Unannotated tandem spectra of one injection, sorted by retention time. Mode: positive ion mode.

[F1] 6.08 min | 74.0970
MZ = 56.050 57.034 57.071 74.097
norm. int. = 0.206 0.103 0.020 1.000

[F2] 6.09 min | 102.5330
MZ = 56.965 70.013 79.018 88.024
norm. int. = 1.000 0.130 0.358 0.192

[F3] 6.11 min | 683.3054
MZ = 125.936 141.931 142.939 184.949 195.060 201.953 212.980 228.976 250.805 255.927 257.007 259.794 273.002 301.033 313.365 345.059 356.723 433.110 563.354 683.304
norm. int. = 0.325 0.143 0.124 0.112 0.027 0.025 0.136 0.100 0.021 0.023 0.188 0.024 0.109 0.045 0.023 0.206 0.023 0.036 0.222 1.000

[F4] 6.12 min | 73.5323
MZ = 56.050 56.058 57.034 71.030
norm. int. = 1.000 0.156 0.606 0.154

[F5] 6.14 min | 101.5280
MZ = 56.965 59.061 61.008 70.013 79.018 88.024 97.992
norm. int. = 1.000 0.035 0.014 0.164 0.476 0.159 0.016

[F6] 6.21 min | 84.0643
MZ = 56.050 67.055
norm. int. = 1.000 0.053

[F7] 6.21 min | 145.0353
MZ = 60.987 62.930 78.998 84.960 97.008 99.004 103.956 104.009 120.024 121.966 122.019 140.030 145.035
norm. int. = 0.035 0.071 0.059 0.020 0.127 0.013 0.025 0.038 0.019 0.161 1.000 0.025 0.217

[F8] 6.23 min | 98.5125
MZ = 56.050 56.965 57.045 70.066 70.997 71.001
norm. int. = 0.011 1.000 0.018 0.044 0.023 0.012

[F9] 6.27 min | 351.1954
MZ = 56.965 71.952 84.960 90.977 97.992 115.007 142.989 166.054 239.130 241.147 243.162 252.161 257.142 259.158 261.172 266.179 282.174 282.904 284.189 300.184 302.167 302.199 307.204 310.168 325.216 328.179 346.190 351.194
norm. int. = 1.000 0.059 0.030 0.154 0.090 0.030 0.068 0.015 0.026 0.240 0.020 0.017 0.020 0.165 0.022 0.095 0.129 0.053 0.855 0.019 0.021 0.259 0.075 0.691 0.081 0.876 0.054 0.410

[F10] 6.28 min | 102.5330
MZ = 56.965 60.924 70.013 79.018 88.024 88.099
norm. int. = 1.000 0.015 0.126 0.360 0.197 0.018

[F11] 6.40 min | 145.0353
MZ = 60.987 62.930 78.998 84.960 97.008 99.004 103.956 104.009 120.024 121.966 122.019 140.030 145.035
norm. int. = 0.035 0.081 0.061 0.024 0.130 0.018 0.031 0.037 0.026 0.211 1.000 0.028 0.213

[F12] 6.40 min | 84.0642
MZ = 56.050 67.055
norm. int. = 1.000 0.046

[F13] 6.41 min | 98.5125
MZ = 56.965 57.045 70.066 70.997 71.050 74.976
norm. int. = 1.000 0.057 0.041 0.022 0.013 0.010

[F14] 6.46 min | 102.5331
MZ = 56.966 70.013 79.018 88.024
norm. int. = 1.000 0.116 0.331 0.194

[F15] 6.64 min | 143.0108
MZ = 60.987 62.930 78.997 84.960 97.008 99.003 103.956 104.009 120.024 121.966 122.019 140.030
norm. int. = 0.030 0.175 0.056 0.039 0.123 0.011 0.042 0.034 0.025 0.313 1.000 0.035

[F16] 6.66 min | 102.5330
MZ = 56.965 70.013 75.030 79.018 88.024
norm. int. = 1.000 0.118 0.013 0.418 0.189

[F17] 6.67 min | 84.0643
MZ = 56.050 61.998 63.931
norm. int. = 1.000 0.027 0.027

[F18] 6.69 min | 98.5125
MZ = 56.050 56.966 57.045 60.992 70.066 72.045 82.030 95.860
norm. int. = 0.026 1.000 0.064 0.011 0.042 0.012 0.013 0.011

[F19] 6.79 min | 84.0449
MZ = 56.050 61.040 67.055 68.988 84.045
norm. int. = 0.226 0.008 0.007 0.008 1.000

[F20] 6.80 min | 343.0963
MZ = 56.965 105.034 129.022 131.038 147.033 149.048 163.006 163.075 167.059 172.064 179.001 181.017 184.004 197.012 215.022 220.027 235.063 253.074 261.043 271.085 276.090 279.053 294.101 297.064 302.069 315.074 320.080 343.095
norm. int. = 0.617 0.113 0.136 0.190 0.142 0.377 0.038 0.044 0.076 0.061 0.062 0.082 0.017 0.257 0.056 0.043 0.135 0.798 0.039 0.290 0.169 0.545 0.071 1.000 0.305 0.060 0.235 0.020

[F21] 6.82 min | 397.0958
MZ = 56.966 65.039 70.986 70.989 91.055 129.023 131.038 147.033 149.048 163.007 167.059 172.064 181.017 197.012 215.022 220.028 235.063 253.075 271.085 276.090 279.054 294.100 297.064 302.070 320.079 343.096 356.210 397.095
norm. int. = 0.144 0.018 0.016 0.012 1.000 0.013 0.041 0.011 0.078 0.011 0.016 0.014 0.012 0.059 0.011 0.010 0.013 0.217 0.086 0.060 0.128 0.029 0.275 0.060 0.056 0.012 0.013 0.192

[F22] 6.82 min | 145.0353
MZ = 60.987 62.930 78.998 84.960 97.008 99.003 103.956 104.009 120.024 121.966 122.019 140.030 145.035
norm. int. = 0.034 0.220 0.053 0.047 0.133 0.015 0.067 0.037 0.019 0.500 1.000 0.040 0.223

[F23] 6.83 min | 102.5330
MZ = 56.965 70.013 70.999 79.018 88.024
norm. int. = 1.000 0.120 0.036 0.412 0.200

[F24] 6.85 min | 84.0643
MZ = 56.050 62.026
norm. int. = 1.000 0.037

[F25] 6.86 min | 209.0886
MZ = 56.965 57.071 59.050 71.054 84.960 85.963 91.863 95.086 102.970 109.101 111.081 120.981 125.987 126.990 131.049 143.997 145.000 153.127 167.012 168.017 177.085 185.969
norm. int. = 0.067 0.033 0.014 0.041 1.000 0.138 0.015 0.019 0.172 0.019 0.018 0.015 0.111 0.034 0.018 0.131 0.026 0.018 0.028 0.025 0.015 0.020

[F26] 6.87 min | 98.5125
MZ = 56.965 57.045 70.066 71.061 81.045
norm. int. = 1.000 0.026 0.056 0.016 0.017

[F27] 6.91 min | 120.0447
MZ = 70.891 70.895 74.061 102.092 120.044
norm. int. = 0.100 0.060 0.054 1.000 0.134

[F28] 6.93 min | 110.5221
MZ = 56.965 60.045 69.045 72.938 77.999 79.018 87.004 88.005 88.024 90.008 90.948 96.010 97.010 97.029 99.014
norm. int. = 0.094 0.044 0.055 0.058 0.158 0.025 1.000 0.239 0.090 0.012 0.051 0.116 0.114 0.036 0.081

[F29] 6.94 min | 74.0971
MZ = 56.050 57.034 57.071 62.033 71.468 74.097
norm. int. = 0.141 0.082 0.014 0.008 0.016 1.000

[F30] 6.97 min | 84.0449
MZ = 54.084 56.050 78.888 84.045
norm. int. = 0.007 0.226 0.007 1.000

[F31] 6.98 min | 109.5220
MZ = 67.055 68.994 69.045 72.938 77.999 86.007 87.004 90.948 96.010 98.014 99.014
norm. int. = 0.015 0.021 0.031 0.042 0.126 0.043 1.000 0.019 0.110 0.025 0.019

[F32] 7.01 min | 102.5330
MZ = 56.966 70.013 70.996 70.999 79.018 88.024
norm. int. = 1.000 0.111 0.032 0.020 0.353 0.207

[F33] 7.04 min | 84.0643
MZ = 56.050
norm. int. = 1.000

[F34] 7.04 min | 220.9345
MZ = 56.966 57.071 67.055 90.977 95.049 106.087 112.898 160.155 174.984 197.012 198.001
norm. int. = 0.093 0.134 0.015 1.000 0.012 0.015 0.017 0.016 0.102 0.020 0.097

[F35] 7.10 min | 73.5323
MZ = 50.797 52.503 56.050 57.034 69.950 69.954
norm. int. = 0.096 0.126 1.000 0.176 0.262 0.655

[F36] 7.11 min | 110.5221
MZ = 56.965 60.045 69.045 72.938 77.999 79.018 83.061 87.004 88.005 88.024 90.948 93.045 96.010 97.010 97.029 99.014
norm. int. = 0.080 0.045 0.054 0.047 0.126 0.035 0.011 1.000 0.191 0.080 0.039 0.028 0.105 0.112 0.023 0.077

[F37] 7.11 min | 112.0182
MZ = 56.965 61.040 65.892 68.008 77.013 84.081 86.019 89.002 98.007 100.011 112.018
norm. int. = 0.302 0.110 0.066 0.092 0.467 0.100 0.089 1.000 0.512 0.062 0.067

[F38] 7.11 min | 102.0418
MZ = 56.966 70.013 79.018 88.024
norm. int. = 1.000 0.135 0.409 0.202

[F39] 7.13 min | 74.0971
MZ = 56.050 57.034 57.071 70.923 74.097
norm. int. = 0.156 0.066 0.011 0.017 1.000

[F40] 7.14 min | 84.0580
MZ = 56.050 62.924 84.056
norm. int. = 0.790 0.027 1.000

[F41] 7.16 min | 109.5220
MZ = 69.045 72.938 77.999 86.007 87.004 90.948 93.045 96.010 98.014 99.014
norm. int. = 0.039 0.045 0.149 0.037 1.000 0.034 0.016 0.117 0.030 0.018

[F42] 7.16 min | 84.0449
MZ = 56.050 84.045
norm. int. = 0.221 1.000

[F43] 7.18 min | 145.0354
MZ = 60.987 62.930 78.998 84.960 97.008 103.956 104.009 106.086 120.024 121.966 122.019 140.030 145.035
norm. int. = 0.026 0.455 0.069 0.036 0.125 0.103 0.019 0.016 0.014 0.944 1.000 0.022 0.280

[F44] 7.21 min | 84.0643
MZ = 50.926 56.050
norm. int. = 0.041 1.000

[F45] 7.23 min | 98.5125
MZ = 55.055 56.965 57.045 70.066
norm. int. = 0.027 1.000 0.087 0.113

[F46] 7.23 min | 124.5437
MZ = 83.061 84.045 84.056 107.061
norm. int. = 1.000 0.173 0.254 0.337

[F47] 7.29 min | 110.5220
MZ = 56.965 60.045 69.045 69.070 70.040 70.066 72.938 77.999 78.999 79.018 87.004 88.005 88.024 90.948 93.045 96.010 97.010 99.014 108.958
norm. int. = 0.057 0.033 0.058 0.035 0.011 0.014 0.066 0.122 0.011 0.014 1.000 0.270 0.075 0.042 0.013 0.152 0.144 0.085 0.019

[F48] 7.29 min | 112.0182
MZ = 56.965 61.040 68.008 70.066 77.013 86.019 88.005 89.002 95.025 98.007 112.018
norm. int. = 0.276 0.087 0.045 0.063 0.422 0.091 0.041 1.000 0.047 0.472 0.109

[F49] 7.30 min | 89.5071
MZ = 55.925 61.029 72.045 72.081
norm. int. = 0.040 0.185 0.087 1.000

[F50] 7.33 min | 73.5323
MZ = 55.650 56.050 56.058 57.034 60.860
norm. int. = 0.108 1.000 0.176 0.281 0.113

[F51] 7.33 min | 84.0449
MZ = 55.996 56.050 84.045
norm. int. = 0.008 0.185 1.000

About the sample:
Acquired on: Q Exactive Plus
Study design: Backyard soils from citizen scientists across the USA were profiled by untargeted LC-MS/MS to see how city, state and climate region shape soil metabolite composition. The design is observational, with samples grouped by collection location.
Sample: extract: methanol/dichloromethane/ethyl acetate/acetonitrile 1:1:1:1; material: backyard soil; method: C18 reverse phase, positive mode, Q Exactive Plus; state: OH; setting: city: Pataskala
Study: Universtiy of Oklahoma USA soils 2019
